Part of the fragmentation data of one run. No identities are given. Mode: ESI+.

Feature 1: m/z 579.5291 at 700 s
dominant | 577.425,226.952,577.468,577.350,442.860,563.440,576.452,577.896,502.483,407.276,283.191,377.269,451.516,576.888

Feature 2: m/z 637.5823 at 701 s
dominant | 226.950,430.911,158.966,362.925,635.480
intermediate | 435.306,431.919,229.178,535.391,311.291,566.895,413.324,498.897,381.292

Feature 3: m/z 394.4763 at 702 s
dominant | 226.951,254.248,158.966,236.104
intermediate | 212.200,351.196,175.070,379.315,339.352,184.178,392.221,194.070,305.149

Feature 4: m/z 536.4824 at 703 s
dominant | 226.952,533.836,534.378,430.916,404.912,533.454,533.206,459.676,322.239,252.121,371.165,407.313,496.223,454.193

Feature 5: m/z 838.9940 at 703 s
dominant | 226.950,566.891,158.962
intermediate | 702.862,362.924,770.849,634.885,498.895,430.911,294.940,227.954,241.966
minor | 287.162,472.903

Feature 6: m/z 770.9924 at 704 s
dominant | 768.600,226.950,430.915,158.962
intermediate | 566.887,495.372,362.925,498.902,634.873,363.935,463.346,294.940,505.318,135.079

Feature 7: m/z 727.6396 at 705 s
dominant | 495.371,463.340,496.372,464.345
intermediate | 267.194,431.316,685.440,686.441,497.378,268.202,285.201,433.316,179.143,299.220

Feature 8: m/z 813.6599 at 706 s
dominant | 745.524,746.527,517.350
intermediate | 747.528,518.353
minor | 251.163,748.536

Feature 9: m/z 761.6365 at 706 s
dominant | 728.008,307.184,461.330,561.739,761.641,216.924,536.374,759.475,419.199,562.437,522.591,324.860,586.518,496.575

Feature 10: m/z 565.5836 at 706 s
dominant | 477.390,226.951,478.391,430.910,362.923,158.963,379.316,393.331,282.316,209.149,294.938
intermediate | 491.404,153.093,435.378

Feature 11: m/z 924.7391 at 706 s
dominant | 537.227,538.230,645.268
intermediate | 613.243,614.247,539.233,646.273,647.267
minor | 921.617,226.952,569.260,745.531,615.246,646.343

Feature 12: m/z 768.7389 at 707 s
dominant | 226.949,495.365,463.337,496.363
intermediate | 158.963,765.504,430.911,464.338,431.314,432.320,634.875,362.925,702.874,179.138

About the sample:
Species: Cyanobacteria
Acquired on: maXis
Preparation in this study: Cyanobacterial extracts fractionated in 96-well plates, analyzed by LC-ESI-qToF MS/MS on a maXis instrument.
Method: LC-ESI-qToF MS/MS, maXis
Project: Cyanobacteria
